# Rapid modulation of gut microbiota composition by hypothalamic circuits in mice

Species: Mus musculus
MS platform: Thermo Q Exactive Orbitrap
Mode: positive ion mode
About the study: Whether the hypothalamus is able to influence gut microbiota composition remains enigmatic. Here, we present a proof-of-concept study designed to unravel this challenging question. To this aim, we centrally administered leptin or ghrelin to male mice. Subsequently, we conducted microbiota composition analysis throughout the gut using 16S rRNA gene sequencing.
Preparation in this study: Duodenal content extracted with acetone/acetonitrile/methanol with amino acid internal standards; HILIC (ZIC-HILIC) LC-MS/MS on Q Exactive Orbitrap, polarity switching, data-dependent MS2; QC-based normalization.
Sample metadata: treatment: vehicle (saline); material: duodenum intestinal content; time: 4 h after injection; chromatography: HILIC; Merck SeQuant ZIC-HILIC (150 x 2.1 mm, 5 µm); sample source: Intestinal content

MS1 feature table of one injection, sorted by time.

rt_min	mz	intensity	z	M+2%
4.58	502.268	9.1e4	-	-
4.58	95.063	7.7e4	-	-
4.58	166.081	7.1e4	-	-
4.58	92.037	5.3e4	-	-
4.58	521.512	5.0e4	-	-
4.58	557.329	4.6e4	-	-
4.63	137.002	7.3e5	-	-
4.63	885.570	4.2e5	-	-
4.63	387.223	3.7e5	-	-
4.63	67.042	3.5e5	-	-
4.63	883.555	2.9e5	1	-
4.63	159.028	2.2e5	-	-
4.63	494.348	2.1e5	-	-
4.63	83.040	1.8e5	-	-
4.63	250.104	1.8e5	-	-
4.63	330.300	1.4e5	-	-
4.63	357.212	1.2e5	-	-
4.63	267.172	7.5e4	-	-
4.63	345.176	7.3e4	-	-
4.63	502.498	6.4e4	-	-
4.63	131.118	6.3e4	-	-
4.63	200.107	5.4e4	-	-
4.63	76.076	4.3e4	-	-
4.69	652.338	6.4e5	1	-
4.69	764.543	6.3e5	1	-
4.69	259.201	4.7e5	1	-
4.69	792.575	3.8e5	1	-
4.69	98.060	3.3e5	-	-
4.69	60.081	3.1e5	-	-
4.69	794.590	1.9e5	1	-
4.69	394.189	1.9e5	-	-
4.69	79.990	1.5e5	-	-
4.69	432.209	1.4e5	-	-
4.69	573.356	1.3e5	-	-
4.69	401.239	1.3e5	-	-
4.69	397.244	1.1e5	-	-
4.69	124.076	1.1e5	-	-
4.69	432.280	1.1e5	-	-
4.69	294.227	1.0e5	-	-
4.69	488.271	1.0e5	-	-
4.69	192.138	8.0e4	-	-
4.69	136.112	7.3e4	-	-
4.69	388.305	6.8e4	-	-
4.69	227.139	4.0e4	-	-
4.74	766.559	1.6e6	1	15
4.74	118.086	1.4e6	-	-
4.74	100.076	1.3e6	-	-
4.74	116.071	1.2e6	1	-
4.74	90.055	1.0e6	-	-
4.74	88.039	7.5e5	-	-
4.74	150.077	6.4e5	-	-
4.74	108.068	5.5e5	-	-
4.74	79.029	4.7e5	-	-
4.74	60.045	4.2e5	-	-
4.74	88.076	3.6e5	-	-
4.74	369.213	1.8e5	-	-
4.74	518.281	1.3e5	-	-
4.74	577.518	1.3e5	-	-
4.74	84.044	1.3e5	-	-
4.74	81.042	1.2e5	-	-
4.74	513.267	1.0e5	-	-
4.74	749.531	9.7e4	-	-
4.74	174.185	8.2e4	-	-
4.74	267.097	8.1e4	-	-
4.74	360.165	7.5e4	-	-
4.74	332.145	6.6e4	-	-
4.74	780.572	5.6e4	-	-
4.74	372.286	5.6e4	-	-
4.74	331.096	5.6e4	-	-
4.74	238.143	4.7e4	-	-
4.74	318.300	3.9e4	-	-
4.74	409.313	3.7e4	-	-
4.74	164.054	3.5e4	-	-
4.79	194.154	1.4e6	1	-
4.79	72.081	4.9e5	-	-
4.79	273.123	3.8e5	-	-
4.79	358.331	3.1e5	1	-
4.79	205.097	2.5e5	-	-
4.79	171.076	1.3e5	-	-
4.79	141.113	1.3e5	-	-
4.79	203.178	1.2e5	-	-
4.79	81.047	8.7e4	-	-
4.79	302.171	6.4e4	-	-
4.79	152.082	5.5e4	-	-
4.79	273.144	4.9e4	-	-
4.79	231.170	4.6e4	-	-
4.79	107.060	4.2e4	-	-
4.79	112.076	4.2e4	-	-
4.79	89.071	3.7e4	-	-
4.79	314.341	3.7e4	-	-
4.85	130.050	9.0e5	-	-
4.85	120.081	3.4e5	-	-
4.85	214.180	3.2e5	1	-
4.85	172.060	2.4e5	-	-
4.85	340.125	2.0e5	-	-
4.85	286.237	1.6e5	-	-
4.85	676.366	1.2e5	-	-
4.85	589.351	1.1e5	-	-
4.85	559.308	9.8e4	-	-
4.85	186.076	8.2e4	-	-
4.85	147.076	7.7e4	-	-
4.85	199.144	7.6e4	-	-
4.85	411.160	4.8e4	-	-
4.85	213.123	3.6e4	-	-
4.85	542.245	3.4e4	-	-
4.90	220.100	1.1e6	1	7
4.90	168.065	6.6e5	1	-
4.90	390.321	5.3e5	1	-
4.90	138.091	4.6e5	1	-
4.90	498.324	2.8e5	-	-
4.90	247.129	2.5e5	-	-
4.90	503.246	2.3e5	-	-
4.90	543.313	2.0e5	-	-
4.90	243.170	1.9e5	-	-
4.90	300.326	1.7e5	-	-
4.90	520.272	1.7e5	-	-
4.90	371.229	1.7e5	-	-
4.90	229.118	1.6e5	-	-
4.90	430.229	1.6e5	-	-
4.90	150.055	1.5e5	-	-
4.90	333.217	1.4e5	-	-
4.90	450.394	1.4e5	-	-
4.90	229.155	1.2e5	-	-
4.90	184.060	1.1e5	-	-
4.90	170.081	1.0e5	-	-
4.90	215.139	1.0e5	-	-
4.90	123.085	9.5e4	-	-
4.90	428.250	9.3e4	-	-
4.90	291.100	9.1e4	-	-
4.90	224.107	8.9e4	-	-
4.90	132.011	8.8e4	-	-
4.90	419.213	8.6e4	-	-
4.90	217.118	8.4e4	-	-
4.90	409.244	8.2e4	-	-
4.90	423.233	7.7e4	-	-
4.90	444.245	7.7e4	-	-
4.90	236.164	7.5e4	-	-
4.90	394.134	7.3e4	-	-
4.90	474.255	7.2e4	-	-
4.90	317.170	7.1e4	-	-
4.90	258.144	7.0e4	-	-
4.90	203.139	6.7e4	-	-
4.90	130.061	6.1e4	-	-
4.90	105.953	5.2e4	-	-
4.90	566.227	4.9e4	-	-
4.90	102.037	4.6e4	-	-
4.90	458.260	4.5e4	-	-
4.90	575.372	4.5e4	-	-
4.90	476.217	4.4e4	-	-
4.90	86.024	3.9e4	-	-
4.90	529.294	3.6e4	-	-
4.96	166.123	4.5e5	1	12
4.96	512.467	3.3e5	-	-
4.96	210.091	1.6e5	-	-
4.96	405.197	1.2e5	-	-
4.96	274.139	7.3e4	-	-
4.96	293.186	6.7e4	-	-
4.96	151.112	4.9e4	-	-
4.96	163.062	4.9e4	-	-
4.96	269.149	4.6e4	-	-
4.96	71.060	3.9e4	-	-
5.02	484.436	5.6e5	-	-
5.02	146.154	4.5e5	-	-
5.02	185.107	2.4e5	-	-
5.02	225.123	2.3e5	-	-
5.02	176.118	2.1e5	-	-
5.02	190.107	1.6e5	-	-
5.02	272.295	1.3e5	-	-
5.02	223.144	6.4e4	-	-
5.02	122.060	5.8e4	-	-
5.02	151.164	5.7e4	-	-
5.02	156.102	4.9e4	-	-
5.02	182.081	4.9e4	-	-
5.02	226.165	4.5e4	-	-
5.02	215.103	3.6e4	-	-
5.02	156.072	3.4e4	-	-
5.07	293.113	4.6e5	-	-
5.07	514.283	4.1e5	1	-
5.07	277.154	2.1e5	-	-
5.07	777.394	2.0e5	1	-
5.07	466.316	1.7e5	-	-
5.07	541.196	1.7e5	-	-
5.07	128.028	1.5e5	-	-
5.07	284.294	9.2e4	-	-
5.07	558.222	8.9e4	-	-
5.07	275.124	8.9e4	-	-
5.07	418.352	6.6e4	-	-
5.07	83.071	4.9e4	-	-
5.07	171.113	4.2e4	-	-
5.13	446.326	1.3e6	1	-
5.13	442.389	1.1e6	-	-
5.13	245.076	9.4e5	-	-
5.13	102.091	7.2e5	-	-
5.13	113.034	5.3e5	-	-
5.13	114.091	4.3e5	1	-
5.13	440.373	3.3e5	-	-
5.13	154.025	2.2e5	-	-
5.13	196.133	8.7e4	-	-
5.13	154.061	6.0e4	-	-
5.13	158.096	5.6e4	-	-
5.13	80.037	5.1e4	-	-
5.13	108.081	4.1e4	-	-
5.18	414.321	7.9e5	-	-
5.18	685.358	7.7e5	1	-
5.18	154.038	4.8e5	-	-
5.18	668.331	4.5e5	1	-
5.18	196.169	3.4e5	-	-
5.18	257.113	2.8e5	-	-
5.18	139.061	2.6e5	-	-
5.18	105.042	1.8e5	-	-
5.18	364.117	1.2e5	-	-
5.18	210.124	1.0e5	-	-
5.18	588.373	1.0e5	-	-
5.18	164.107	7.5e4	-	-
5.18	476.306	7.2e4	-	-
5.18	150.128	7.0e4	-	-
5.18	222.149	5.1e4	-	-
5.23	85.028	9.6e5	-	-
5.23	412.342	7.4e5	-	-
5.23	84.057	6.7e5	-	-
5.23	410.289	4.4e5	-	-
5.23	85.026	3.9e5	-	-
5.23	64.016	2.4e5	-	-
5.23	189.069	7.6e4	-	-
5.23	237.159	6.2e4	-	-
5.23	131.082	5.6e4	-	-
5.23	109.072	4.2e4	-	-
5.29	384.311	4.3e5	-	-
5.29	124.112	3.9e5	-	-
5.29	92.002	1.7e5	-	-
5.29	69.069	1.7e5	-	-
5.29	201.113	1.0e5	-	-
5.29	200.107	8.9e4	-	-
5.29	239.118	7.8e4	-	-
5.29	67.053	5.0e4	-	-
5.29	208.133	4.9e4	-	-
5.29	209.138	4.8e4	-	-
5.29	116.143	4.6e4	-	-
5.29	175.071	4.3e4	-	-
5.34	470.347	1.0e6	-	-
5.34	392.279	9.1e5	-	-
5.34	83.067	9.8e4	-	-
5.34	151.123	7.9e4	-	-
5.34	69.068	5.1e4	-	-
5.40	180.102	1.2e6	-	-
5.40	200.164	8.3e5	1	-
5.40	83.058	6.2e5	-	-
5.40	390.321	5.1e5	-	-
5.40	170.117	3.9e5	-	-
5.40	354.264	3.3e5	-	-
5.40	266.175	3.2e5	-	-
5.40	240.196	2.7e5	-	-
5.40	445.335	2.4e5	-	-
5.40	83.082	2.2e5	-	-
5.40	156.059	1.4e5	-	-
5.40	222.185	9.1e4	-	-
5.40	149.107	9.0e4	-	-
5.40	193.134	7.7e4	-	-
5.40	149.042	6.1e4	-	-
5.40	264.126	4.7e4	-	-
5.40	81.025	4.5e4	-	-
5.40	148.112	4.1e4	-	-
5.40	162.149	3.5e4	-	-
5.40	176.113	3.4e4	-	-
5.45	382.258	1.0e6	-	-
5.45	438.321	9.6e5	-	-
5.45	330.264	6.1e5	-	-
5.45	60.045	3.8e5	-	-
5.45	83.040	2.6e5	-	-
5.45	663.334	2.0e5	1	-
5.45	388.254	1.2e5	-	-
5.45	230.117	1.0e5	-	-
5.45	357.213	9.7e4	-	-
5.45	159.124	8.8e4	-	-
5.45	163.123	8.6e4	-	-
5.45	178.123	8.5e4	-	-
5.45	103.955	7.3e4	-	-
5.45	228.196	5.3e4	-	-
5.45	128.143	5.1e4	-	-
5.45	195.149	4.8e4	-	-
5.45	148.049	4.2e4	-	-
5.45	202.180	4.1e4	-	-
5.45	141.066	3.6e4	-	-
5.50	412.305	1.6e6	-	-
5.50	151.061	1.5e6	-	-
5.50	245.186	1.3e6	1	-
5.50	340.248	1.3e6	-	-
5.50	328.248	9.3e5	-	-
5.50	114.091	5.3e5	-	-
5.50	440.337	3.8e5	1	-
5.50	345.130	3.0e5	-	-
5.50	235.144	2.7e5	-	-
5.50	142.086	2.6e5	-	-
5.50	154.123	2.5e5	-	-
5.50	442.352	1.7e5	1	-
5.50	470.260	1.0e5	-	-
5.50	343.198	8.7e4	-	-
5.50	106.052	7.7e4	-	-
5.50	570.324	5.6e4	-	-
5.50	95.063	5.3e4	-	-
5.50	86.023	5.0e4	-	-
5.50	658.414	4.0e4	-	-
5.50	87.055	3.8e4	-	-
5.50	91.058	3.6e4	-	-
5.50	163.061	3.5e4	-	-
5.56	118.086	1.1e6	-	-
5.56	410.290	6.9e5	1	-
5.56	300.217	4.6e5	-	-
5.56	398.290	4.5e5	-	-
5.56	444.368	2.5e5	1	-
5.56	299.233	1.9e5	-	-
5.56	137.107	1.4e5	-	-
5.56	162.102	1.0e5	-	-
5.56	188.128	4.7e4	-	-
5.61	302.232	3.7e5	-	-
5.61	256.190	3.5e5	-	-
5.61	312.217	3.1e5	-	-
5.61	484.363	1.6e5	-	-
5.61	370.258	1.5e5	-	-
5.61	472.277	1.2e5	-	-
5.61	147.115	8.2e4	-	-
5.61	223.144	6.2e4	-	-
5.61	371.228	5.7e4	-	-
5.61	123.092	5.3e4	-	-
5.67	498.324	1.4e6	1	-
5.67	108.068	4.9e5	-	-
5.67	178.126	3.5e5	-	-
5.67	298.201	3.4e5	-	-
5.67	402.321	1.1e5	-	-
5.67	151.095	1.1e5	-	-
5.67	139.112	9.9e4	-	-
5.67	515.351	8.7e4	-	-
5.67	333.122	8.6e4	-	-
5.67	209.128	6.4e4	-	-
5.67	769.365	6.0e4	-	-
5.67	135.092	5.7e4	-	-
5.72	83.041	1.7e5	-	-
5.72	277.158	1.1e5	-	-
5.72	285.217	9.9e4	-	-
5.72	158.118	8.2e4	-	-
5.72	169.133	6.4e4	-	-
5.72	139.123	5.8e4	-	-
5.72	151.087	3.8e4	-	-
5.72	188.164	3.6e4	-	-
5.78	271.092	1.3e5	-	-
5.78	286.201	1.2e5	-	-
5.78	279.170	1.0e5	-	-
5.78	181.133	9.1e4	-	-
5.78	842.626	7.4e4	1	-
5.78	130.123	7.3e4	-	-
5.78	145.097	6.8e4	-	-
5.78	442.316	5.6e4	-	-
5.78	111.092	4.7e4	-	-
5.83	114.128	5.7e5	-	-
5.83	206.048	3.8e5	-	-
5.83	454.316	3.5e5	1	-
5.83	119.138	2.3e5	-	-
5.83	492.186	2.3e5	-	-
5.83	410.104	1.8e5	-	-
5.83	152.107	8.5e4	-	-
5.83	228.159	5.4e4	-	-
5.83	194.104	3.4e4	-	-
5.88	174.149	3.9e5	-	-
5.88	88.111	2.8e5	-	-
5.88	67.042	2.5e5	-	-
5.88	264.159	2.3e5	-	-
5.88	231.170	1.1e5	-	-
5.88	533.292	1.1e5	-	-
5.88	533.391	4.8e4	-	-
5.88	210.055	4.0e4	-	-
5.94	116.107	9.0e5	-	-
5.94	358.258	6.3e5	1	-
5.94	137.046	5.3e5	-	-
5.94	190.050	2.8e5	-	-
5.94	143.118	1.9e5	-	-
5.94	533.283	1.6e5	-	-
5.94	142.123	9.9e4	-	-
5.94	771.379	5.8e4	-	-
5.94	126.021	4.2e4	-	-
5.94	356.243	4.2e4	-	-
5.99	130.159	6.7e5	-	-
5.99	274.201	2.2e5	1	-
5.99	654.382	1.4e5	-	-
5.99	124.087	1.2e5	-	-
5.99	112.112	8.2e4	-	-
5.99	182.081	6.7e4	-	-
5.99	534.371	6.2e4	-	-
6.05	498.288	9.6e5	1	3
6.05	593.333	4.8e5	1	-
6.05	428.300	3.3e5	1	-
6.05	149.107	1.9e5	-	-
6.05	442.352	1.9e5	-	-
6.05	591.317	1.5e5	-	-
6.05	125.107	9.3e4	-	-
6.05	416.336	8.0e4	-	-
6.05	97.076	4.9e4	-	-
6.05	310.310	4.9e4	-	-
6.05	314.305	4.5e4	-	-
6.10	144.138	8.8e5	-	-
6.10	282.279	8.6e5	-	-
